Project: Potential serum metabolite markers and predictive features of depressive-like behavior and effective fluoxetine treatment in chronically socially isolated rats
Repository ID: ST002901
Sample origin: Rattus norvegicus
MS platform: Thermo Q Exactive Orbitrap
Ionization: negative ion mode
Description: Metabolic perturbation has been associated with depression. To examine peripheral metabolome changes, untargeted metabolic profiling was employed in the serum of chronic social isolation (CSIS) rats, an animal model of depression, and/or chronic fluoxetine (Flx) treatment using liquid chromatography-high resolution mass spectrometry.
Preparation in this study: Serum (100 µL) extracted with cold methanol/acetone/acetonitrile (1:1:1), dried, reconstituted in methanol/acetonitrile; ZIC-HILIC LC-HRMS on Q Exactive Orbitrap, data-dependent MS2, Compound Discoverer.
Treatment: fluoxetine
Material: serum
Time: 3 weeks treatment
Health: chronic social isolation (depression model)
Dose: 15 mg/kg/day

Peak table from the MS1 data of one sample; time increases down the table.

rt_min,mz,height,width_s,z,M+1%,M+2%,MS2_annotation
9.35,710.366,7.5e5,16,1,33,33,
9.40,255.822,1.4e6,13,-,-,-,
9.40,257.819,1.3e6,13,-,-,-,
9.40,269.125,1.2e6,13,-,-,-,
9.46,160.843,2.2e7,16,-,-,-,
9.51,278.055,8.8e6,13,-,-,-,
9.51,87.009,2.4e6,19,-,-,-,
9.51,219.046,1.1e6,10,-,-,-,
9.51,113.026,7.8e5,19,-,-,-,
9.56,196.075,8.4e6,13,-,-,-,
9.56,146.083,4.5e6,13,-,-,-,
9.56,91.004,1.8e6,29,-,-,-,
9.56,101.025,1.5e6,13,-,-,-,
9.62,215.033,6.2e8,16,1,7,33,
9.62,217.019,1.4e6,16,-,-,-,
9.62,269.088,1.3e6,16,1,9,-,
9.62,217.021,1.1e6,16,-,-,-,
9.62,116.073,9.9e5,13,-,-,-,
9.62,103.041,6.5e5,72,-,-,-,
9.67,89.025,7.3e7,114,1,3,-,
9.67,225.062,5.0e7,16,1,8,2,
9.67,179.057,4.0e7,16,1,6,1,
9.67,395.096,5.0e6,16,1,12,31,
9.67,113.026,4.9e6,13,1,5,-,
9.67,161.047,4.9e6,19,1,6,-,
9.67,119.036,4.4e6,16,1,3,3,
9.67,71.014,4.2e6,19,-,-,-,
9.67,259.130,2.6e6,13,-,-,-,C11H19N2O5-
9.67,143.036,2.3e6,19,-,-,-,
9.67,165.035,2.1e6,13,-,-,-,
9.67,215.016,1.1e6,16,-,-,-,
9.67,131.036,9.5e5,19,-,-,-,
9.72,197.809,8.9e7,13,-,-,-,
9.72,160.843,7.8e7,13,-,-,-,
9.72,162.840,7.3e7,13,1,2,31,
9.72,195.812,7.3e7,13,1,2,-,
9.72,199.806,4.3e7,13,1,2,20,
9.72,158.848,4.2e6,13,-,-,-,
9.72,193.816,4.1e6,13,-,-,-,
9.72,87.009,2.8e6,19,-,-,-,
9.72,166.834,2.4e6,13,-,-,-,
9.72,161.843,2.0e6,13,-,-,-,
9.72,125.874,2.0e6,16,-,-,-,
9.72,198.809,1.9e6,19,-,-,-,
9.72,132.869,1.4e6,13,-,-,-,
9.72,127.871,1.1e6,22,-,-,-,
9.72,205.840,1.1e6,16,-,-,-,
9.72,303.921,1.0e6,16,-,-,-,
9.72,339.898,1.0e6,29,-,-,-,
9.72,341.894,9.9e5,13,-,-,-,
9.72,207.838,9.6e5,16,-,-,-,
9.72,92.929,7.1e5,51,-,-,-,
9.72,203.800,7.1e5,26,-,-,-,
9.72,134.866,6.1e5,13,-,-,-,
9.77,245.043,6.5e6,13,1,8,32,
9.77,192.081,1.4e6,13,-,-,-,
9.83,70.946,2.8e6,13,-,-,-,
9.83,80.975,1.0e6,16,-,-,-,
9.94,72.943,2.7e6,19,-,-,-,
9.94,178.065,2.5e6,10,-,-,-,
9.99,142.974,4.8e6,23,-,-,-,
9.99,195.977,4.5e6,23,-,-,-,
9.99,140.977,4.2e6,23,-,-,-,
9.99,193.980,3.2e6,23,-,-,-,
9.99,87.973,2.4e6,23,-,-,-,
9.99,197.974,2.1e6,23,-,-,-,
9.99,89.970,1.9e6,23,-,-,-,
9.99,144.971,1.4e6,23,-,-,-,
9.99,301.983,1.1e6,23,-,-,-,
9.99,125.948,9.9e5,23,-,-,-,
9.99,356.983,9.1e5,23,-,-,-,
9.99,123.951,9.0e5,23,-,-,-,
9.99,250.976,8.7e5,23,-,-,-,
9.99,82.955,7.0e5,16,-,-,-,
9.99,354.986,6.5e5,23,-,-,-,
9.99,464.986,6.1e5,23,-,-,-,
10.04,160.843,9.0e7,13,-,-,-,
10.04,162.840,8.6e7,13,1,2,31,
10.04,197.809,4.5e7,13,-,-,-,
10.04,134.896,3.8e7,13,-,-,-,
10.04,195.812,3.5e7,13,1,2,-,
10.04,199.806,2.2e7,13,1,2,24,
10.04,152.049,8.9e6,13,1,4,35,
10.04,153.870,6.0e6,10,-,-,-,
10.04,158.848,5.4e6,13,-,-,-,
10.04,135.896,3.9e6,19,-,-,-,
10.04,155.867,3.9e6,10,-,-,-,
10.04,166.834,2.6e6,13,-,-,-,
10.04,180.067,2.2e6,13,1,11,-,
10.04,161.844,2.2e6,13,1,14,84,
10.04,80.975,2.1e6,13,-,-,-,
10.04,193.816,1.8e6,13,-,-,-,
10.04,248.980,1.3e6,23,-,-,-,
10.04,82.972,1.1e6,19,-,-,-,
10.04,246.982,9.5e5,23,-,-,-,
10.04,303.979,8.7e5,23,-,-,-,
10.04,462.989,8.4e5,23,-,-,-,
10.04,116.930,8.2e5,13,-,-,-,
10.04,198.809,7.9e5,13,-,-,-,
10.04,197.023,7.0e5,29,1,17,28,
